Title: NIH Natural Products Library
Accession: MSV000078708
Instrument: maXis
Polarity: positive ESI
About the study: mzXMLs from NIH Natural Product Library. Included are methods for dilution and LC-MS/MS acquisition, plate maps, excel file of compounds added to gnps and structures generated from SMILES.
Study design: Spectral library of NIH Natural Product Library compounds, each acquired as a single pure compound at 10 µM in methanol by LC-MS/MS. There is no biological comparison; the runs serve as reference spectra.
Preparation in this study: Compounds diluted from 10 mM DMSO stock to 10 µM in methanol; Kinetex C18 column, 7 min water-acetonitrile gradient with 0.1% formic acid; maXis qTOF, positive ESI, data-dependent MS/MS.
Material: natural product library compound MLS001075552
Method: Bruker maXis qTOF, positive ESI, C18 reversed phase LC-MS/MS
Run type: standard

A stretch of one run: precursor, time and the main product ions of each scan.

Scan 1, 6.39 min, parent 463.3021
154.980 <13%>;
215.096 <18%>;
216.054 <16%>;
244.118 <15%>;
255.977 <15%>;
298.999 <13%>;
300.788 <17%>;
361.207 <13%>;
384.143 <13%>;
384.171 <12%>;
401.165 <15%>;
408.344 <14%>;
419.177 <14%>;
463.304 <100%>

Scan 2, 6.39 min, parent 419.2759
111.112 <16%>;
145.900 <17%>;
150.020 <20%>;
159.121 <24%>;
191.919 <18%>;
203.115 <24%>;
207.057 <16%>;
245.055 <17%>;
251.191 <16%>;
255.206 <18%>;
293.142 <20%>;
374.299 <17%>;
406.034 <16%>;
419.276 <100%>

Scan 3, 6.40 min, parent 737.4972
175.031 <24%>;
226.957 <16%>;
233.070 <19%>;
292.230 <21%>;
371.171 <19%>;
372.163 <16%>;
400.893 <21%>;
442.170 <18%>;
527.533 <26%>;
553.214 <20%>;
567.030 <20%>;
691.490 <17%>;
696.482 <17%>;
737.498 <100%>

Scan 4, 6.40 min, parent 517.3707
167.007 <13%>;
184.076 <10%>;
215.087 <11%>;
246.081 <13%>;
267.891 <14%>;
287.159 <12%>;
308.060 <12%>;
371.184 <16%>;
390.859 <11%>;
395.096 <14%>;
452.089 <11%>;
464.917 <10%>;
515.364 <19%>;
517.372 <100%>

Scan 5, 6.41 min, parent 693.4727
284.958 <10%>;
290.987 <11%>;
310.250 <8%>;
371.156 <10%>;
371.190 <12%>;
388.984 <9%>;
390.839 <9%>;
394.147 <9%>;
505.134 <9%>;
554.981 <9%>;
561.291 <8%>;
581.088 <8%>;
686.256 <9%>;
693.479 <100%>

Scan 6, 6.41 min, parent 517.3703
240.997 <13%>;
256.044 <12%>;
299.933 <7%>;
307.875 <10%>;
312.980 <6%>;
371.149 <12%>;
371.179 <6%>;
382.125 <9%>;
396.906 <6%>;
416.184 <11%>;
439.842 <7%>;
467.207 <8%>;
515.295 <11%>;
517.371 <100%>

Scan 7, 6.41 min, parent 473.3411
105.954 <23%>;
137.054 <14%>;
154.933 <24%>;
246.888 <18%>;
268.119 <14%>;
271.139 <15%>;
291.207 <16%>;
301.151 <13%>;
344.131 <18%>;
351.134 <18%>;
358.056 <21%>;
384.186 <15%>;
385.194 <13%>;
473.347 <100%>

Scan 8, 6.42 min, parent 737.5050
251.134 <50%>;
270.988 <45%>;
288.933 <38%>;
293.832 <41%>;
339.062 <44%>;
342.877 <38%>;
371.152 <48%>;
397.077 <63%>;
568.776 <41%>;
569.606 <38%>;
576.725 <41%>;
646.140 <39%>;
721.046 <37%>;
737.496 <100%>

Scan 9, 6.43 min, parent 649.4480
147.112 <7%>;
158.965 <7%>;
208.912 <8%>;
210.194 <10%>;
226.945 <9%>;
231.811 <10%>;
271.244 <10%>;
383.184 <10%>;
384.869 <8%>;
390.800 <11%>;
401.129 <9%>;
630.691 <9%>;
647.349 <10%>;
649.450 <100%>

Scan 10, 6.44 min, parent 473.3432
142.936 <28%>;
158.900 <24%>;
164.917 <25%>;
170.887 <22%>;
194.106 <22%>;
286.273 <24%>;
292.990 <27%>;
321.931 <41%>;
355.699 <28%>;
403.216 <24%>;
408.199 <24%>;
441.471 <23%>;
457.254 <31%>;
473.343 <100%>

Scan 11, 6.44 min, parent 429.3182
109.105 <18%>;
188.048 <24%>;
213.165 <12%>;
272.123 <11%>;
275.991 <14%>;
295.167 <20%>;
311.294 <36%>;
312.302 <15%>;
359.862 <18%>;
371.159 <15%>;
379.228 <20%>;
405.181 <16%>;
410.293 <15%>;
429.322 <100%>

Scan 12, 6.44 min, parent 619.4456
220.982 <49%>;
243.159 <47%>;
350.273 <100%>;
371.140 <54%>;
413.152 <63%>;
419.011 <69%>;
472.838 <41%>;
499.363 <39%>;
535.780 <49%>;
544.997 <41%>;
551.320 <44%>;
568.766 <81%>;
617.332 <36%>;
619.437 <81%>

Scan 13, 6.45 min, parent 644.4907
158.978 <96%>;
184.898 <79%>;
284.766 <77%>;
310.892 <73%>;
343.128 <71%>;
364.157 <68%>;
366.340 <61%>;
371.152 <77%>;
376.273 <68%>;
487.769 <64%>;
517.362 <62%>;
541.379 <100%>;
562.399 <73%>;
588.920 <62%>

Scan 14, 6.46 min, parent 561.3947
121.067 <6%>;
144.071 <4%>;
156.142 <5%>;
156.949 <5%>;
372.155 <4%>;
481.211 <4%>;
483.317 <4%>;
510.552 <4%>;
527.831 <4%>;
555.858 <5%>;
559.336 <4%>;
559.401 <4%>;
559.820 <4%>;
561.398 <100%>

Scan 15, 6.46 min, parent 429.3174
162.950 <42%>;
209.047 <17%>;
234.894 <20%>;
273.754 <25%>;
300.277 <50%>;
311.288 <76%>;
312.299 <61%>;
315.185 <47%>;
324.321 <38%>;
345.243 <44%>;
371.163 <30%>;
396.149 <23%>;
427.355 <35%>;
429.313 <100%>

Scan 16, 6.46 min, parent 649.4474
172.000 <34%>;
175.954 <44%>;
293.174 <30%>;
323.243 <29%>;
335.797 <28%>;
337.042 <35%>;
340.166 <33%>;
371.175 <39%>;
372.257 <35%>;
398.383 <28%>;
556.557 <35%>;
558.366 <30%>;
585.086 <31%>;
649.444 <100%>

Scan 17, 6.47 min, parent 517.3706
172.949 <21%>;
243.944 <22%>;
279.155 <10%>;
313.199 <18%>;
325.225 <9%>;
357.830 <19%>;
360.308 <9%>;
364.799 <14%>;
371.175 <7%>;
394.147 <12%>;
400.977 <12%>;
439.353 <10%>;
456.182 <19%>;
517.371 <100%>

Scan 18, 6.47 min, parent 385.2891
121.062 <29%>;
122.067 <28%>;
126.122 <40%>;
128.140 <43%>;
279.118 <48%>;
324.339 <34%>;
337.236 <31%>;
383.286 <26%>;
383.399 <29%>;
385.290 <100%>

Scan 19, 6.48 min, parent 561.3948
132.981 <5%>;
133.085 <4%>;
156.038 <4%>;
164.914 <3%>;
173.025 <4%>;
293.184 <5%>;
323.046 <4%>;
339.175 <4%>;
372.168 <3%>;
413.957 <4%>;
508.602 <4%>;
525.364 <4%>;
531.765 <3%>;
561.398 <100%>

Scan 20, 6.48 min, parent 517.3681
121.102 <6%>;
161.148 <5%>;
229.091 <6%>;
250.173 <6%>;
269.140 <5%>;
312.301 <6%>;
326.942 <6%>;
338.666 <5%>;
401.216 <5%>;
418.684 <5%>;
430.731 <5%>;
462.722 <6%>;
470.366 <6%>;
517.370 <100%>

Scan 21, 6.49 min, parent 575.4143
107.967 <24%>;
119.154 <24%>;
133.082 <39%>;
195.059 <26%>;
202.937 <32%>;
211.095 <28%>;
287.189 <23%>;
323.149 <30%>;
335.042 <34%>;
351.872 <25%>;
425.209 <27%>;
541.347 <36%>;
541.846 <26%>;
575.414 <100%>

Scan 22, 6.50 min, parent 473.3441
105.949 <4%>;
132.956 <7%>;
188.196 <6%>;
287.193 <6%>;
287.216 <4%>;
302.288 <8%>;
339.168 <4%>;
382.814 <8%>;
414.464 <4%>;
428.355 <5%>;
438.215 <7%>;
443.300 <5%>;
468.697 <4%>;
473.345 <100%>

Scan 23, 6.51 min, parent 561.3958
130.048 <20%>;
144.935 <15%>;
202.028 <14%>;
255.941 <19%>;
315.156 <15%>;
319.126 <25%>;
347.885 <21%>;
357.156 <13%>;
360.878 <17%>;
371.160 <16%>;
378.167 <18%>;
451.497 <29%>;
527.529 <16%>;
561.399 <100%>

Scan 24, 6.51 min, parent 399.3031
241.043 <50%>;
249.085 <30%>;
267.113 <33%>;
283.266 <100%>;
297.222 <43%>;
311.285 <30%>;
336.333 <42%>;
382.075 <27%>

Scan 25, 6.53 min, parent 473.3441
107.969 <5%>;
244.215 <4%>;
271.880 <6%>;
303.338 <5%>;
312.048 <4%>;
321.014 <5%>;
333.006 <4%>;
346.880 <4%>;
353.847 <5%>;
408.461 <5%>;
443.871 <4%>;
449.972 <4%>;
458.234 <5%>;
473.347 <100%>

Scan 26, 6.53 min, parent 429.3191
114.056 <12%>;
150.013 <9%>;
176.086 <9%>;
218.093 <11%>;
222.904 <8%>;
230.141 <10%>;
253.296 <10%>;
311.296 <9%>;
326.051 <11%>;
350.061 <10%>;
391.253 <10%>;
412.178 <9%>;
427.153 <9%>;
429.319 <100%>

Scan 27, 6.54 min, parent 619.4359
129.987 <70%>;
156.952 <83%>;
211.981 <72%>;
228.225 <61%>;
248.187 <80%>;
252.875 <72%>;
259.937 <80%>;
266.961 <63%>;
278.882 <85%>;
341.817 <100%>;
372.161 <61%>;
401.065 <63%>;
419.100 <72%>;
481.718 <59%>

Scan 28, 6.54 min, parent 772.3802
149.821 <30%>;
158.965 <35%>;
175.031 <27%>;
181.099 <32%>;
205.085 <67%>;
206.082 <28%>;
217.091 <33%>;
262.106 <29%>;
304.163 <32%>;
306.162 <28%>;
356.188 <100%>;
357.194 <35%>;
543.196 <29%>;
571.799 <30%>

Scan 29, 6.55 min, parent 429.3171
201.154 <6%>;
226.170 <8%>;
288.872 <5%>;
291.333 <6%>;
308.329 <5%>;
312.283 <6%>;
324.335 <6%>;
333.125 <5%>;
333.743 <6%>;
391.327 <5%>;
406.841 <5%>;
412.040 <6%>;
413.371 <7%>;
429.320 <100%>

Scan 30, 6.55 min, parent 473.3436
191.933 <8%>;
197.076 <10%>;
214.921 <11%>;
273.165 <11%>;
278.304 <12%>;
293.017 <9%>;
298.958 <11%>;
307.117 <10%>;
311.299 <9%>;
319.183 <11%>;
393.203 <9%>;
414.286 <8%>;
460.080 <9%>;
473.344 <100%>
